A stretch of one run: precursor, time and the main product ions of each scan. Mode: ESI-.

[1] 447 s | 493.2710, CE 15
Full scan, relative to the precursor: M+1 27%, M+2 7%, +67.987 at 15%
Mass      I %
75.008    1
85.029    1
113.023   2
114.029   1
175.024   1
197.178   1
214.958   1
217.155   1
290.018   1
315.229   1
317.168   1
319.184   1
320.188   1
321.201   1
326.251   1
331.257   1
357.237   1
359.196   1
360.208   1
364.001   1
375.247   1
387.303   1
388.990   1
401.801   1
464.251   1
475.256   3
477.918   1
480.423   1
481.033   1
493.271   100

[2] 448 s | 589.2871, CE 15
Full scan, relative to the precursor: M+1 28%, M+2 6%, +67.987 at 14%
Mass      I %
116.930   1
127.048   1
135.006   1
205.842   1
248.959   2
251.123   1
257.157   1
271.089   1
285.294   1
342.901   1
353.074   1
359.168   1
368.454   1
373.270   1
381.181   1
413.253   1
418.146   1
437.087   1
440.031   1
454.137   1
455.220   1
457.093   1
479.356   1
480.301   1
497.077   1
509.173   1
529.245   1
529.258   2
529.274   2
530.268   1
532.105   1
548.150   1
549.199   1
556.183   1
570.473   1
589.287   100

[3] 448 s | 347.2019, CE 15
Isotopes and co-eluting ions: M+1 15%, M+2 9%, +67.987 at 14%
Mass      I %
61.898    8
85.028    9
96.016    9
96.960    9
99.083    12
105.959   10
127.048   13
134.072   9
146.039   26
161.114   21
171.138   67
175.025   22
208.862   8
211.947   19
213.148   21
216.844   8
249.143   22
258.817   8
265.139   8
281.130   9
289.213   21
293.997   18
301.140   27
305.208   20
329.186   8
347.200   100

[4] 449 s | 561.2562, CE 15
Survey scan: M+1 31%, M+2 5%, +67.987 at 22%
Mass      I %
85.031    20
167.030   18
189.001   11
195.949   9
205.159   10
207.894   8
312.155   8
316.193   14
319.225   10
332.882   9
359.201   31
360.204   19
379.182   9
397.186   9
405.192   16
425.239   9
428.203   12
445.173   9
450.047   11
453.134   12
457.254   10
463.750   17
464.297   8
468.788   12
493.231   37
493.240   21
493.267   100
493.494   9
494.274   40
494.363   9
495.277   8
495.289   12
496.235   10
502.206   8
517.238   12
561.253   55

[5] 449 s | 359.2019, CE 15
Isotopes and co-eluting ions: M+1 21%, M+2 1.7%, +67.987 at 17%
Mass      I %
68.997    13
85.030    14
111.985   6
113.023   15
114.025   8
128.928   10
129.016   7
132.005   10
132.042   5
136.963   8
147.047   8
150.053   6
157.890   4
159.892   7
173.059   8
183.137   5
203.176   6
206.834   5
207.134   10
210.024   5
219.814   5
235.163   10
235.169   11
255.228   8
273.227   5
280.071   5
291.192   6
315.166   5
342.197   6
343.260   5
344.128   5
359.200   100

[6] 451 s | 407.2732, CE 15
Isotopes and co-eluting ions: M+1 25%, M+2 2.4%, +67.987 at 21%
Mass      I %
79.958    3
89.094    3
124.007   4
125.137   3
148.904   3
155.072   4
193.159   5
197.240   4
215.146   4
217.859   7
223.827   3
224.056   3
235.170   4
271.202   3
277.818   3
299.233   5
309.213   3
315.265   6
339.210   3
343.254   5
344.258   4
344.265   4
345.260   3
345.275   6
346.285   3
348.135   3
349.934   4
353.240   4
360.208   4
360.304   3
361.271   3
367.229   3
370.796   3
377.167   3
392.284   3
407.274   100

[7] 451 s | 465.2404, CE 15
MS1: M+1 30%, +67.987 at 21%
Mass      I %
75.009    3
84.023    2
85.029    5
99.009    4
103.003   5
104.929   4
113.025   7
121.028   3
167.107   5
181.122   5
188.932   3
197.152   2
238.150   5
245.108   6
253.084   6
256.245   3
287.203   6
293.203   2
293.211   3
299.808   3
313.238   3
330.840   5
351.178   4
373.109   3
385.228   2
389.221   4
397.212   4
397.236   4
398.138   4
399.214   7
421.162   3
424.770   2
435.301   2
446.198   4
447.233   4
465.240   100

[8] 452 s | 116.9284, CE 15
Mass      I %
99.925    100
101.930   14
116.925   21
116.929   51

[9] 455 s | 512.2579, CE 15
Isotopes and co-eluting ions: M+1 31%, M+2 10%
Mass      I %
388.316   7
432.303   97
433.307   36
512.258   100

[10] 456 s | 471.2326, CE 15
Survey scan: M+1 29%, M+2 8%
Mass      I %
85.030    1
86.032    1
96.960    8
98.954    3
99.925    2
107.131   1
113.024   9
116.012   3
138.909   4
175.020   1
185.998   1
187.006   1
201.881   2
203.063   1
213.052   2
219.174   1
235.206   2
268.869   1
295.223   3
295.713   1
296.230   3
297.160   2
300.099   1
312.898   3
325.172   2
325.686   3
335.219   1
377.776   2
387.272   2
403.227   5
425.204   2
427.261   1
436.064   1
445.027   3
451.998   2
471.234   100

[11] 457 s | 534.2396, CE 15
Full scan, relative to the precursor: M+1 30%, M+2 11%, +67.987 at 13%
Mass      I %
85.948    3
96.960    5
104.929   5
112.984   3
113.023   3
116.926   4
154.941   5
179.072   5
208.113   4
212.032   3
221.090   3
242.944   7
258.841   4
278.850   3
314.155   3
318.093   5
325.169   5
326.178   5
360.104   4
361.234   2
362.236   4
405.147   3
417.888   4
420.784   3
445.127   5
467.248   4
468.250   3
469.230   6
469.240   3
469.275   6
470.192   4
489.098   5
490.250   7
506.914   3
525.484   4
534.239   100

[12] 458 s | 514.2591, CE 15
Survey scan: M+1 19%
Mass      I %
87.008    41
99.080    29
116.929   22
149.897   18
164.895   22
166.912   24
175.020   21
176.929   30
235.165   31
242.946   28
251.163   23
261.885   37
286.870   35
297.276   22
318.219   19
339.246   29
339.257   18
364.282   20
381.197   22
385.145   19
388.312   31
390.368   27
401.200   19
422.126   20
432.306   44
432.857   20
433.303   82
433.312   100
434.307   47
448.297   38
448.305   35
449.144   74
449.184   56
450.182   22
471.305   42
514.259   39

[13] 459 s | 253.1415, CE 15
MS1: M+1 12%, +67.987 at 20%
Mass      I %
84.867    7
89.900    20
99.927    7
102.077   11
115.076   24
115.957   15
163.114   5
169.062   7
172.082   5
179.144   100
180.148   14
185.182   5
189.129   5
191.144   12
192.142   7
204.989   11
211.037   13
211.162   5
214.987   12
218.153   5
223.131   14
226.021   10
237.862   6
253.144   8

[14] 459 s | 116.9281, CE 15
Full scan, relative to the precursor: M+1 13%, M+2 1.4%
Mass      I %
99.925    100
100.925   70
116.927   89

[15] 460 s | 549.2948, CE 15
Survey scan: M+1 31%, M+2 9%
Mass      I %
75.007    2
87.113    3
95.012    3
113.949   3
116.927   3
174.960   4
182.869   4
192.924   3
207.101   4
210.867   5
221.153   4
228.889   5
277.137   3
289.102   3
310.986   3
314.772   3
324.118   4
355.255   5
373.279   5
399.184   3
411.312   6
415.223   2
425.212   4
434.722   5
439.073   3
464.182   4
467.045   3
470.186   3
471.753   3
481.274   10
481.281   5
487.298   12
497.029   3
528.338   3
531.279   3
549.295   100

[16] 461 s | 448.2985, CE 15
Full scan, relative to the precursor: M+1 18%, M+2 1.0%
Mass      I %
62.963    19
78.959    94
130.967   13
142.946   20
148.997   58
149.002   100
161.058   15
197.150   17
204.899   12
206.162   9
218.185   19
225.145   12
234.062   11
235.167   12
240.966   10
251.092   17
268.862   26
275.044   12
313.148   11
335.217   12
336.108   19
338.127   10
349.138   17
361.105   23
376.031   11
381.218   12
381.226   10
382.183   12
383.198   11
403.299   16
419.088   12
431.093   35
431.102   10
432.102   25
433.105   12
448.292   48

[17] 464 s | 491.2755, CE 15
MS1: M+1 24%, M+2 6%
Mass      I %
59.012    8
85.028    7
99.007    10
113.023   19
150.104   17
173.088   7
173.096   26
191.100   14
198.859   6
208.864   11
230.955   7
245.112   100
246.084   9
246.117   21
251.204   12
289.096   25
289.102   79
289.111   15
290.103   10
315.246   23
317.201   10
318.061   9
333.277   6
344.886   8
357.087   45
357.102   17
357.228   9
358.083   10
359.060   12
360.055   13
378.326   14
403.767   10
445.001   11
445.289   7
449.001   11
491.281   8

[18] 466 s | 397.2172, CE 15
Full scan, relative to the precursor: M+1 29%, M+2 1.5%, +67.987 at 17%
Mass      I %
69.034    49
99.081    34
116.927   40
119.050   51
146.922   43
147.116   40
155.862   74
156.888   49
157.069   49
167.054   42
173.054   55
178.933   38
187.006   36
218.841   43
236.972   32
259.168   36
283.128   53
311.284   28
325.183   30
328.187   62
333.204   100
355.206   47
356.280   30
361.021   32
378.230   28
379.270   40
397.220   58

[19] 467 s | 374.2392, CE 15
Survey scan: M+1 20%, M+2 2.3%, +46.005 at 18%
Mass      I %
189.102   1
232.107   10
233.110   2
289.175   1
290.184   4
316.163   2
317.164   1
358.207   1
374.239   100

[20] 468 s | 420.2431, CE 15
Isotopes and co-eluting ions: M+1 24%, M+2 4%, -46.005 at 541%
Mass      I %
374.239   100
375.242   25
376.244   4

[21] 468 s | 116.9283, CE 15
Mass      I %
87.734    8
99.926    100
100.926   58
103.558   9
116.928   20

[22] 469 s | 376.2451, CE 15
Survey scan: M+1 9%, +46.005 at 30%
Mass      I %
133.904   17
134.903   21
150.914   70
161.096   49
163.888   26
170.944   17
175.867   39
177.869   16
187.850   13
194.904   19
198.065   13
210.266   11
232.105   17
233.110   14
233.151   20
243.899   15
247.985   13
258.083   45
263.870   13
265.120   20
290.183   32
293.172   13
293.187   17
298.148   56
309.210   11
331.188   13
376.243   100

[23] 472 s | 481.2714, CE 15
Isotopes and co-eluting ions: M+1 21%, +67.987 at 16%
Mass      I %
132.905   13
150.917   9
157.088   8
211.037   11
260.174   28
261.182   11
275.121   9
281.212   10
285.789   16
300.799   11
308.774   11
311.229   11
326.799   12
348.187   14
350.217   18
355.222   13
355.884   24
389.269   8
393.733   48
397.212   13
416.693   11
424.263   10
425.725   12
476.182   27
481.270   100
481.278   55

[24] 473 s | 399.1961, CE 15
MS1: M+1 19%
Mass      I %
92.905    34
113.018   62
113.989   100
120.998   30
169.086   32
174.864   58
177.169   26
197.157   64
198.905   28
199.849   74
243.100   55
248.076   72
265.142   26
319.254   55
327.187   58
339.174   51
342.119   34
354.259   51
372.118   57

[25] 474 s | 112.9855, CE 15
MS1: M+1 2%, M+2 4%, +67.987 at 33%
Mass      I %
99.924    100
99.992    28

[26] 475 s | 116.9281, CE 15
Mass      I %
51.984    26
58.088    36
99.926    100
100.044   7
106.860   10
116.927   38

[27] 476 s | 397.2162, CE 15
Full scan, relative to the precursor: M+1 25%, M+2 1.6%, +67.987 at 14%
Mass      I %
70.003    3
71.012    5
76.013    3
85.029    4
104.930   3
112.984   3
113.024   3
134.902   3
146.919   5
148.917   4
157.015   4
169.962   4
174.953   4
182.079   5
187.002   3
206.896   6
218.870   3
219.173   4
219.879   3
227.235   3
228.062   4
264.876   3
274.125   3
279.170   3
286.772   3
304.234   5
314.108   4
317.252   4
321.165   4
331.188   5
332.381   6
334.077   3
347.903   6
379.206   5
380.212   5
397.217   100

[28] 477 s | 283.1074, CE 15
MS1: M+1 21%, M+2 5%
Mass      I %
116.929   10
136.824   24
147.912   24
149.906   8
150.914   8
151.924   15
157.895   7
166.911   7
180.148   7
203.862   10
214.888   7
222.203   8
251.043   15
252.050   17
253.050   10
266.791   13
267.074   100
268.078   26
268.737   14
271.209   19
273.911   12
283.105   83

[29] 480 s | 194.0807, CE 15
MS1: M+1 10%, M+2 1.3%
Mass      I %
111.148   13
116.929   10
117.929   12
121.029   13
150.914   19
151.027   12
157.899   8
159.894   71
176.894   100
177.899   12
179.055   10
180.057   14
194.079   90

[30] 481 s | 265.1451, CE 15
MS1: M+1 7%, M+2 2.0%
Mass      I %
95.952    37
96.961    100
107.051   49
134.830   27
165.042   20
175.150   20
186.833   24
247.091   23
252.055   21
265.141   33
265.146   60

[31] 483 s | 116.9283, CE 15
Mass      I %
64.897    13
99.926    100
100.928   14
116.925   7
116.932   46

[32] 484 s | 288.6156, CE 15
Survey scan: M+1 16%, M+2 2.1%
Mass      I %
71.050    100
96.961    31
98.908    25
99.928    27
136.936   22
183.044   30
183.139   31
204.959   34
241.049   34
271.859   28

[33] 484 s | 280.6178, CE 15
Mass      I %
87.044    14
96.960    38
136.895   21
145.065   21
156.893   18
159.890   19
176.977   27
194.161   16
216.831   21
226.793   20
248.081   32
251.048   22
267.078   100
268.078   29

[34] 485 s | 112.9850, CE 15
Mass      I %
99.926    100

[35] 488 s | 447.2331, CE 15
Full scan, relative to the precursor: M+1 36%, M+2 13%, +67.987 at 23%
Mass      I %
115.920   34
164.116   15
198.088   16
199.977   21
200.876   14
207.892   13
218.888   10
219.098   10
250.836   19
265.821   10
271.168   10
290.071   21
338.029   12
358.341   10
361.082   12
367.225   10
368.755   15
373.274   16
437.223   9
447.229   96
447.239   100

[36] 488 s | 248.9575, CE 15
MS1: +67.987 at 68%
Mass      I %
138.056   82
143.896   100
238.228   59

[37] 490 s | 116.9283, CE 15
Mass      I %
54.013    10
55.971    20
79.090    8
99.925    100
99.928    25
100.925   32
116.928   25

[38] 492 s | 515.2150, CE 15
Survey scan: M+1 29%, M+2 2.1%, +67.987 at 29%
Mass      I %
116.930   46
146.958   25
185.019   23
192.884   35
218.885   25
241.049   68
244.822   32
264.923   43
286.872   58
304.846   23
317.786   23
330.949   22
339.294   29
342.229   32
345.268   43
354.827   38
355.797   28
394.995   71
448.244   34
448.339   38
449.006   34
449.188   25
452.890   23
457.238   35
461.859   40
469.263   23
473.103   42
507.168   100
515.212   45

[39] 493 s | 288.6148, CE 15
Mass      I %
96.960    26
100.933   35
124.006   50
171.067   28
183.999   100

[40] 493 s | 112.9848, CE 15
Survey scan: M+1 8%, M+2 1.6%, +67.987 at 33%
Mass      I %
97.932    50
99.925    100

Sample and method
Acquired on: Waters SYNAPT G2-S
